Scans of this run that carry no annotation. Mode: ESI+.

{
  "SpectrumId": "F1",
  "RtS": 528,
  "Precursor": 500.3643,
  "mass_to_charge": [227.1992, 228.2036, 183.1747, 255.2276, 311.2971, 227.1595, 87.0496, 209.2301, 97.1077, 379.3678, 98.1010, 133.0810, 199.1676, 89.0583, 203.1257, 339.3258, 443.3424, 497.3232, 498.4795, 155.1279, 261.1667, 313.2963, 411.2662, 497.6014, 121.1050, 173.1420, 211.1203, 345.3527, 403.3190, 480.4118, 241.1108, 472.3438, 483.3514, 498.3222, 175.1327, 312.2888],
  "relInt": [100, 40, 19, 18, 14, 11, 10, 9, 9, 8, 8, 7, 7, 7, 7, 7, 6, 6, 6, 6, 6, 6, 6, 6, 6, 6, 6, 6, 6, 6, 5, 5, 5, 5, 5, 5]
}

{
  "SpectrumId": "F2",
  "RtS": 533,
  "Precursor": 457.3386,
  "mass_to_charge": [227.1964, 228.2030, 169.1921, 437.3476, 454.4352, 218.1766, 215.1750, 455.3221, 171.1100, 175.0139, 175.1318, 283.2561, 311.2895, 320.2330, 455.3662, 211.2092, 310.2827, 407.3063, 439.2949, 327.2029],
  "relInt": [100, 49, 41, 41, 39, 37, 34, 34, 26, 26, 26, 24, 24, 24, 23, 22, 22, 22, 20, 18]
}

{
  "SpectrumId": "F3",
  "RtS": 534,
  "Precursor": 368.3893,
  "mass_to_charge": [368.3940, 296.3386, 271.2812, 251.1836, 232.2167],
  "relInt": [100, 12, 8, 6, 4]
}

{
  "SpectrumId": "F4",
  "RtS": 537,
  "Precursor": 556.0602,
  "mass_to_charge": [175.1313, 227.2048, 117.0891, 215.1474, 118.0952, 81.0298, 115.0727, 233.1720, 124.0871, 554.3672, 123.1186, 99.0772, 320.7452, 171.1395, 541.4555, 321.3206, 239.7724, 108.0879, 137.1304, 279.1005, 373.3837, 133.0837, 234.1863, 83.0840, 247.8354, 280.2610, 403.3807, 146.1143, 131.0906, 283.2631, 317.2281, 347.2702, 363.2605, 251.2066, 442.1559, 157.1249],
  "relInt": [100, 84, 84, 54, 31, 28, 28, 26, 25, 25, 24, 22, 22, 21, 21, 21, 19, 19, 18, 18, 18, 17, 17, 17, 17, 17, 17, 16, 15, 15, 15, 15, 15, 15, 15, 14]
}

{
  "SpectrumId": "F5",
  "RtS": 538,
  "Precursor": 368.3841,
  "mass_to_charge": [368.3863, 366.3697, 117.0924, 119.0771, 85.1007, 266.9891, 284.2915],
  "relInt": [100, 22, 11, 7, 6, 6, 5]
}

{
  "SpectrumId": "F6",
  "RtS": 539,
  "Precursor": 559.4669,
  "mass_to_charge": [559.4752, 279.2329, 124.0881, 215.1446, 557.8865, 117.0906, 175.1352, 165.1644, 557.4641, 94.0729, 319.2712, 186.1251, 417.3735, 125.0900, 371.3330, 501.9178, 505.3523, 244.1629, 79.0651, 100.0842, 126.0988, 131.0841, 150.1414, 285.2585, 305.2658, 467.3536, 81.0314, 145.0991, 331.7334, 389.3719, 439.3808, 87.0441, 226.2140, 281.1898, 291.1691, 95.0491],
  "relInt": [100, 13, 10, 8, 8, 8, 8, 7, 7, 7, 7, 7, 6, 6, 6, 6, 5, 5, 4, 4, 4, 4, 4, 4, 4, 4, 4, 4, 4, 4, 4, 4, 4, 4, 4, 4]
}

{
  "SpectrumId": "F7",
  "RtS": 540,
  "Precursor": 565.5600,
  "mass_to_charge": [310.3101, 565.5621, 282.2799, 562.4914, 117.0921, 563.3787, 311.2972, 133.0815, 95.0856, 283.2737, 351.2294, 279.2372, 562.3298, 281.2925, 253.1902, 199.1821, 284.2754, 299.3123, 309.3217, 285.2395, 286.0638, 442.9843, 205.1622, 331.2305, 466.7965, 93.0684, 290.2878, 87.0407, 177.1679, 89.0536, 353.3534, 207.1741, 209.1419, 528.4791, 327.3294, 449.4486],
  "relInt": [100, 77, 56, 27, 24, 19, 17, 15, 13, 13, 13, 12, 12, 11, 10, 9, 9, 9, 9, 9, 8, 8, 8, 8, 8, 7, 7, 7, 7, 7, 7, 6, 6, 6, 6, 6]
}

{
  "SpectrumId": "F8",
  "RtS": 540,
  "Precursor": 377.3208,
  "mass_to_charge": [377.3239, 183.1169, 237.1574, 253.2014, 251.1778, 84.0910, 99.0760, 197.1349, 339.2698, 293.2287, 125.1292, 228.0583, 279.2050, 85.1041, 155.0805, 223.1508, 227.1779, 189.0527, 199.1453, 109.0997, 147.1169, 181.1056, 307.2261, 359.3585, 157.0725, 211.1465, 252.1896, 301.1722, 297.2392, 121.1006],
  "relInt": [100, 16, 15, 14, 11, 11, 11, 11, 10, 10, 9, 9, 9, 9, 8, 8, 8, 7, 7, 7, 7, 7, 7, 7, 6, 6, 6, 6, 6, 5]
}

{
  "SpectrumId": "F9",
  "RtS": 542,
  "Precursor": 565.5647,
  "mass_to_charge": [282.2790, 310.3114, 565.5722, 299.3028, 311.3145, 281.2943, 283.2839, 309.3232, 327.3359, 463.3418, 562.3283, 511.1190, 175.1294, 549.4510, 115.0711, 233.1731, 251.1810, 137.0605, 117.0897, 176.1363, 200.1780, 207.0021, 235.1597, 507.4183, 89.9016, 409.2884, 562.6663, 214.1362, 328.3462, 347.1751, 470.2954, 81.0320, 197.0983, 392.3548, 563.5922, 562.3837],
  "relInt": [100, 96, 74, 33, 33, 24, 14, 9, 8, 8, 7, 7, 7, 6, 6, 5, 5, 5, 5, 5, 5, 5, 5, 5, 4, 4, 4, 4, 4, 4, 4, 4, 4, 4, 4, 4]
}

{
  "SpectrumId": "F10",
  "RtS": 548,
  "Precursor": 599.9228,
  "mass_to_charge": [585.4780, 597.4309, 87.0438, 503.4215, 97.0984, 323.2629, 256.2289, 539.4541, 119.0863, 180.9853, 199.1719, 437.2737, 355.2346, 508.4939, 483.3637, 307.2609, 127.1114, 189.1013, 311.3068, 201.1702, 215.1707, 389.3442, 282.2710, 204.8909, 227.1999, 352.3041, 85.0482, 283.2612, 324.2075, 399.2595, 127.1483, 199.9877, 450.3342, 509.3638, 89.0616, 258.1180],
  "relInt": [100, 93, 83, 68, 66, 65, 62, 59, 52, 46, 43, 39, 37, 37, 36, 35, 34, 34, 34, 33, 33, 33, 32, 30, 30, 30, 29, 29, 29, 29, 28, 28, 28, 28, 26, 26]
}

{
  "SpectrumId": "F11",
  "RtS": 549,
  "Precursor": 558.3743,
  "mass_to_charge": [558.3754, 124.0849, 255.2365, 227.2051, 87.0424, 555.4423, 556.3688, 203.1269, 392.2257, 339.3012, 357.3479, 365.2383, 435.3589, 186.1122, 311.2939, 117.0920, 228.2084, 137.1083, 335.1430, 442.3368, 556.4424, 556.5164, 357.3175, 515.2983, 159.1361, 271.1926, 328.2039, 337.3154, 135.1177, 109.1010, 157.1233, 184.1431, 226.1576, 316.2305, 319.9123, 538.4167],
  "relInt": [100, 37, 29, 28, 20, 13, 12, 11, 11, 10, 10, 10, 10, 9, 8, 8, 8, 8, 8, 8, 8, 8, 8, 8, 7, 7, 7, 7, 7, 7, 7, 7, 7, 7, 7, 7]
}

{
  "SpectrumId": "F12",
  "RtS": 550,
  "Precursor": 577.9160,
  "mass_to_charge": [117.0918, 227.2001, 575.3790, 255.2319, 561.4934, 575.4058, 233.1735, 175.1294, 215.1469, 186.1250, 576.3953, 123.1210, 575.4853, 81.0299, 244.1731, 559.4866, 234.1770, 261.7101, 461.4069, 291.2250, 389.2482, 569.4011, 247.2191, 329.2055, 406.3637, 508.9602, 310.3083, 311.2957, 101.0559, 340.3269, 343.0439, 418.3063, 141.0956, 280.2670, 475.2810, 196.9112],
  "relInt": [100, 91, 88, 85, 70, 65, 57, 43, 42, 38, 38, 36, 35, 29, 26, 26, 23, 23, 23, 23, 22, 21, 21, 20, 20, 20, 20, 20, 19, 19, 19, 19, 19, 19, 19, 18]
}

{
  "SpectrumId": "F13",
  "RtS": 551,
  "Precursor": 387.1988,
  "mass_to_charge": [387.1997, 385.2626, 157.1268, 340.3573, 341.1979, 385.3415, 283.2588, 384.2832, 383.3820, 342.2035, 163.1094],
  "relInt": [100, 17, 9, 8, 8, 7, 7, 7, 5, 5, 5]
}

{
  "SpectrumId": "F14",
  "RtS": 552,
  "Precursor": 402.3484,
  "mass_to_charge": [402.3491, 138.0665, 137.0597, 300.1689, 89.0583, 136.0481, 81.0694, 233.1742, 327.2050, 162.9061, 200.0817, 178.0945, 193.1183, 387.3294, 273.1725, 123.1208, 400.2586, 400.3380],
  "relInt": [100, 34, 26, 12, 11, 11, 10, 10, 10, 9, 9, 9, 9, 9, 8, 8, 7, 6]
}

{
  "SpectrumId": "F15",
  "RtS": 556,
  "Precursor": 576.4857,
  "mass_to_charge": [227.1992, 228.2037, 255.2339, 576.4775, 283.2643, 199.1719, 275.2360, 559.4683, 171.1340, 257.2303, 573.3613, 273.2195, 560.4724, 391.3610, 119.0845, 200.1617, 389.3533, 557.4685, 561.4850],
  "relInt": [100, 13, 12, 12, 10, 7, 6, 5, 5, 4, 3, 3, 3, 2, 2, 2, 2, 2, 2]
}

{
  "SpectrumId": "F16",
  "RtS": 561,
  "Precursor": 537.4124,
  "mass_to_charge": [537.4084, 282.2774, 499.2631, 268.9797, 228.2052, 299.2864, 412.4240, 534.8754, 299.0587, 512.6006, 142.0273, 517.4860, 535.3248, 229.2090, 263.2558, 310.3142, 346.7929, 300.3081, 347.3689, 81.0621, 187.1482, 312.2529, 327.3437, 518.2696, 233.1563, 299.3191, 410.3112, 471.0445, 534.2224, 85.1013, 327.9631, 177.1122, 281.2938, 476.0742, 87.0395, 285.0977],
  "relInt": [100, 38, 7, 7, 7, 7, 7, 7, 6, 6, 6, 6, 6, 5, 5, 5, 5, 5, 5, 4, 4, 4, 4, 4, 4, 4, 4, 4, 4, 4, 4, 4, 4, 4, 3, 3]
}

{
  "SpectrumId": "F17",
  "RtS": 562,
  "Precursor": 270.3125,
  "mass_to_charge": [137.0971, 209.0774, 124.1197, 111.0777],
  "relInt": [100, 78, 50, 43]
}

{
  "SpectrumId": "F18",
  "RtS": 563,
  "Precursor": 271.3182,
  "mass_to_charge": [271.3209, 85.1037, 254.2448],
  "relInt": [100, 72, 43]
}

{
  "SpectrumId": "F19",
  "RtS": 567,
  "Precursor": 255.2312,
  "mass_to_charge": [255.2336, 111.1207, 177.1601, 195.0899],
  "relInt": [100, 10, 9, 6]
}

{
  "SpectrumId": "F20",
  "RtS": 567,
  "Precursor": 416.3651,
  "mass_to_charge": [416.3659, 151.0744, 191.1078, 152.0808, 205.1213, 177.0909, 150.0683, 165.0906, 164.0868, 123.0794, 135.0816, 233.1501, 175.0760, 414.3007, 149.0641, 111.1158, 137.0898, 199.1547, 202.1297, 215.1906, 217.1540, 147.0794, 178.0991, 180.1059, 404.8354, 387.2451, 131.0843, 145.0644, 111.0419, 125.1342, 269.1079, 276.1955],
  "relInt": [100, 57, 16, 14, 9, 7, 5, 5, 4, 4, 3, 2, 2, 2, 2, 2, 2, 2, 2, 1, 1, 1, 1, 1, 1, 1, 1, 1, 1, 1, 1, 1]
}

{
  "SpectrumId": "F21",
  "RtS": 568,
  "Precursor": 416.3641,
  "mass_to_charge": [416.3664, 151.0751, 191.1068, 152.0788, 177.0906, 205.1226, 150.0676, 163.0755, 123.0777, 165.0894, 149.0951, 135.0803, 176.0847, 234.1598, 178.0948, 192.1080, 162.0675],
  "relInt": [100, 71, 20, 13, 12, 8, 8, 4, 3, 3, 2, 2, 2, 2, 2, 2, 2]
}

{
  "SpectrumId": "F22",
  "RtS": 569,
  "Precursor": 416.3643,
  "mass_to_charge": [416.3638, 151.0750, 191.1062, 152.0790, 177.0898, 150.0681, 205.1226, 123.0801, 219.1400, 165.0923, 119.0853, 206.1235, 233.1519, 81.0689, 179.1047, 85.1006, 122.0754, 137.1116, 113.1349, 398.3405, 149.0921, 173.0922, 190.0992, 163.1092, 207.1305, 93.0686, 120.0919, 373.3145, 159.0818, 225.2679],
  "relInt": [100, 56, 14, 13, 11, 10, 6, 4, 3, 3, 3, 2, 2, 2, 2, 2, 2, 2, 1, 1, 1, 1, 1, 1, 1, 1, 1, 1, 1, 1]
}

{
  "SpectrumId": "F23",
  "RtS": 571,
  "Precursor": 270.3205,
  "mass_to_charge": [85.0997, 212.0404, 227.2613, 251.1963, 234.1833, 128.1518, 169.1553],
  "relInt": [100, 79, 68, 66, 53, 50, 50]
}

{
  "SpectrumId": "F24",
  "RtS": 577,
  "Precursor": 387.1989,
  "mass_to_charge": [387.1987, 385.2566, 223.0632, 385.2260, 385.3139, 287.1505, 339.3488, 385.3421, 169.1248, 225.0432, 340.3608, 368.3447, 342.2135, 230.1437, 372.2297, 257.1777, 341.2004],
  "relInt": [100, 16, 11, 8, 8, 8, 6, 6, 6, 5, 5, 5, 4, 4, 4, 3, 3]
}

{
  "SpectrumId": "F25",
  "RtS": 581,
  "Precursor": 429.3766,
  "mass_to_charge": [429.3724, 165.0906, 163.1099, 427.3040, 191.1067, 205.1197, 166.0936, 177.0883, 175.1117, 167.0699, 221.1161, 135.0807, 177.1261, 401.3394, 189.1327, 233.1511, 137.0986, 149.0934, 206.1252, 203.1070, 389.3640, 165.0513, 172.0956, 219.1263, 402.3218, 173.1262, 331.2721, 109.1011, 113.1337, 178.0932, 313.2642, 167.0894, 317.2585, 427.2505, 199.1099, 83.0851],
  "relInt": [100, 57, 16, 11, 9, 8, 6, 6, 5, 5, 5, 4, 4, 4, 4, 4, 4, 3, 3, 3, 3, 3, 3, 3, 3, 3, 3, 3, 2, 2, 2, 2, 2, 2, 2, 2]
}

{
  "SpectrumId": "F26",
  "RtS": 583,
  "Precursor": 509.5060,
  "mass_to_charge": [509.5073, 254.2445, 282.2794, 271.2775, 283.2653, 255.2570, 507.3319, 475.4449, 226.2214, 253.2752, 345.0283, 311.3242, 177.1083, 273.0449, 310.3189, 269.3045, 243.2495, 449.1677, 168.0933, 173.1170, 211.2052, 491.4980, 507.2971, 158.1219, 127.1508, 229.1942, 281.2965, 469.3583, 277.2930, 98.9824, 506.4018, 192.0702, 265.2528, 335.1765, 227.1973, 239.1454],
  "relInt": [100, 88, 79, 26, 18, 14, 13, 13, 12, 12, 11, 10, 10, 9, 9, 9, 8, 8, 8, 8, 8, 8, 8, 7, 7, 7, 7, 7, 7, 6, 6, 6, 6, 6, 5, 5]
}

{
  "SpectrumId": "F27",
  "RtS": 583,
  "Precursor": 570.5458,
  "mass_to_charge": [570.5492, 552.5297, 284.2933, 553.5377, 567.4564, 283.2862, 560.3098, 125.1357, 568.4743, 567.3061, 266.2835, 186.1223, 203.1321, 326.2666, 435.4434, 568.5151, 95.0850, 462.3576, 534.5632, 162.1076, 257.2097, 203.1801, 535.5269, 96.0855, 255.2371, 181.1601, 184.9255, 216.1819, 87.0498, 133.0999, 151.1096, 162.0671, 254.2450, 552.4355, 553.6959, 131.0825],
  "relInt": [100, 46, 36, 26, 25, 18, 15, 14, 14, 14, 13, 13, 13, 12, 12, 12, 11, 11, 11, 11, 11, 10, 10, 10, 10, 10, 10, 10, 9, 9, 9, 9, 9, 9, 9, 8]
}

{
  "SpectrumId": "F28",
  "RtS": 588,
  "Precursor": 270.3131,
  "mass_to_charge": [270.3156, 226.2596, 85.1010, 95.0461, 202.0474],
  "relInt": [100, 8, 7, 6, 6]
}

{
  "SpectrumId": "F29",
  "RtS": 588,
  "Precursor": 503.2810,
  "mass_to_charge": [503.2827, 457.2751, 161.0969, 395.3963, 501.3900, 296.0721, 459.7361, 414.0226, 500.4826, 133.0825, 135.1149, 277.1984, 239.1618, 234.1778, 485.4836, 501.3159, 118.0833, 315.1435, 165.0904, 501.2728],
  "relInt": [100, 20, 9, 7, 7, 7, 7, 7, 7, 6, 6, 6, 6, 5, 5, 5, 5, 4, 4, 4]
}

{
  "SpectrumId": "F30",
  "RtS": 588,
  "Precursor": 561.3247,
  "mass_to_charge": [559.3790, 561.3251, 124.0882, 310.3089, 546.5183, 128.0664, 227.2027, 515.3178, 125.0765, 282.2771, 283.2638, 558.4058, 399.7708, 199.1309, 165.0886, 527.9312, 132.0795, 262.2548, 558.5093, 285.2701, 173.1275, 296.2876, 559.3181, 194.0826, 256.2325, 309.0952, 309.3087, 469.2936, 517.0942, 559.4664, 217.1886, 461.3749, 545.5032],
  "relInt": [100, 97, 76, 14, 14, 14, 14, 14, 11, 11, 10, 9, 9, 9, 8, 8, 8, 8, 7, 7, 6, 6, 6, 6, 6, 6, 6, 6, 5, 5, 5, 5, 5]
}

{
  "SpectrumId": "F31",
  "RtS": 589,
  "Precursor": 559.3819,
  "mass_to_charge": [559.3799, 124.0871, 87.0452, 556.3749, 125.0899, 267.2967, 369.2922, 513.3856, 514.4391, 557.4431, 163.1024, 171.1401, 435.3653, 515.3149, 109.1005, 176.9924, 198.7876, 256.2379, 267.1653, 311.2905, 315.3180, 327.2410, 416.2195, 286.0071, 546.6362, 557.5515, 153.0940, 291.0678, 265.0194, 222.1298, 311.1525, 428.2688, 541.4747, 283.2680, 289.0893, 329.2452],
  "relInt": [100, 32, 23, 17, 9, 8, 8, 8, 8, 8, 8, 7, 7, 7, 7, 7, 7, 7, 7, 7, 7, 7, 7, 6, 6, 6, 6, 6, 6, 5, 5, 5, 5, 5, 5, 5]
}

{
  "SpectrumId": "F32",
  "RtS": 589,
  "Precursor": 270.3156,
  "mass_to_charge": [270.3170, 148.0879, 230.2506, 101.0105, 254.2487, 184.2020, 233.1071, 228.2316],
  "relInt": [100, 8, 6, 5, 5, 5, 5, 4]
}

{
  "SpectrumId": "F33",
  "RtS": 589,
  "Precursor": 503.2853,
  "mass_to_charge": [503.2795, 501.3321, 400.2351, 458.2810, 457.2668, 133.0710, 459.2849, 85.0657, 313.2739, 421.8366, 311.2939, 166.1254, 198.0874, 443.1862, 395.3761, 500.7839, 460.7764, 443.3000, 500.4859],
  "relInt": [100, 19, 9, 9, 8, 8, 8, 8, 8, 7, 7, 6, 6, 6, 6, 6, 5, 5, 5]
}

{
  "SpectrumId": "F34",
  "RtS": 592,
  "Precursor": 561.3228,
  "mass_to_charge": [561.3234, 559.3813, 124.0871, 282.2778, 311.3009, 283.2779, 126.0654, 125.0835, 310.3103, 483.8766, 559.5140, 308.3676, 123.0556, 191.0373, 98.9821, 320.2632, 435.3496, 525.3491, 547.3995, 515.3443, 541.4269, 552.4135, 255.2294, 127.1114, 165.0938, 313.1963, 280.2593, 526.4991, 231.1700, 305.1922, 515.3036, 544.4905, 558.8482, 559.6221, 237.1722, 391.0540],
  "relInt": [100, 93, 28, 11, 9, 7, 7, 6, 6, 6, 6, 5, 5, 5, 5, 4, 4, 4, 4, 4, 4, 4, 4, 4, 4, 4, 3, 3, 3, 3, 3, 3, 3, 3, 3, 3]
}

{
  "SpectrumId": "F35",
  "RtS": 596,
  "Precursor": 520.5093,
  "mass_to_charge": [264.2711, 520.5128, 265.2754, 517.3314, 518.3369, 479.3210, 282.2930, 510.4933, 409.9946, 517.5322, 503.5042, 518.8448, 90.9019, 280.2635, 256.2388, 163.1487, 252.2756, 98.9821, 281.1714, 278.0659, 283.2814, 441.2923, 506.5193, 87.0533],
  "relInt": [100, 73, 27, 22, 20, 18, 16, 12, 11, 11, 10, 10, 10, 9, 9, 8, 8, 7, 7, 7, 6, 6, 6, 5]
}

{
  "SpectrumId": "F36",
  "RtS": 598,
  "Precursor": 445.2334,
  "mass_to_charge": [445.2372, 443.3035, 443.3315, 341.2072, 442.3535, 397.1972, 399.2387, 139.0711, 263.1367, 87.0989, 119.0870, 282.1888, 312.7386, 324.2578, 313.2460, 199.1708, 319.2268, 359.0331, 285.2253, 401.3281, 427.3654],
  "relInt": [100, 31, 26, 10, 10, 8, 6, 6, 6, 6, 6, 6, 6, 5, 5, 4, 4, 4, 4, 4, 4]
}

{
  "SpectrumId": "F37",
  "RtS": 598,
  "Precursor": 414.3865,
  "mass_to_charge": [414.3813, 109.0638, 97.0664, 98.0672, 396.3651, 395.3676, 149.1029, 83.0831, 117.0689, 147.1140, 203.1736, 235.0795, 289.2925, 135.1264, 170.1088, 171.1103, 241.1940, 122.1046, 306.7787, 369.2322, 97.0857, 340.6537, 131.0880, 279.0921, 89.0582, 176.1535, 227.1822, 95.0792, 123.0779],
  "relInt": [100, 30, 19, 14, 10, 10, 9, 9, 9, 9, 9, 9, 8, 8, 8, 8, 8, 7, 7, 7, 7, 7, 6, 6, 6, 6, 6, 5, 5]
}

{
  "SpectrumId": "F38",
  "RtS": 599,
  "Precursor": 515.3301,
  "mass_to_charge": [512.5053, 257.2740, 256.2627, 469.3204, 513.3240, 231.1563, 84.0440, 512.3934, 98.9840, 284.2627, 217.1940, 369.2297, 470.3389, 473.2732, 513.1935, 485.3707, 457.3510, 513.5030, 220.0031, 466.5082, 513.3799],
  "relInt": [100, 96, 87, 84, 82, 62, 58, 58, 53, 53, 51, 51, 51, 51, 47, 42, 40, 40, 38, 38, 36]
}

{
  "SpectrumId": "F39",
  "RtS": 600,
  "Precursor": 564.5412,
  "mass_to_charge": [561.3238, 562.3232, 264.2686, 262.2511, 265.2695, 546.5280, 282.2794, 561.3915, 457.2827, 310.3076, 562.3741, 177.1186, 516.3248, 547.5478, 545.4933, 283.1484, 329.2043, 547.3591, 327.3316, 239.1107, 505.2757, 373.3336, 132.0141, 252.2611, 311.3113, 525.4713, 547.3241, 263.1030, 399.2413, 97.0991, 121.0986, 312.2792, 542.3341, 503.2704, 545.3001, 548.5288],
  "relInt": [100, 43, 42, 17, 15, 15, 14, 14, 13, 12, 12, 9, 8, 8, 8, 7, 7, 7, 7, 7, 7, 6, 6, 6, 6, 6, 6, 6, 6, 5, 5, 5, 5, 5, 5, 5]
}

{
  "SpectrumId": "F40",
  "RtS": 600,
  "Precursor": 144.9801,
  "mass_to_charge": [121.9676, 144.9818, 131.9579, 109.0690, 121.9474],
  "relInt": [100, 19, 11, 10, 10]
}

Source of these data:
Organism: Homo sapiens
Acquired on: maXis
Study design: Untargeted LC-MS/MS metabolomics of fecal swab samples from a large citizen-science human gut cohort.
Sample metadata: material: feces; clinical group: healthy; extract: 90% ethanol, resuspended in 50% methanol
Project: AmericanGut3K dataset
Tags: Fecal
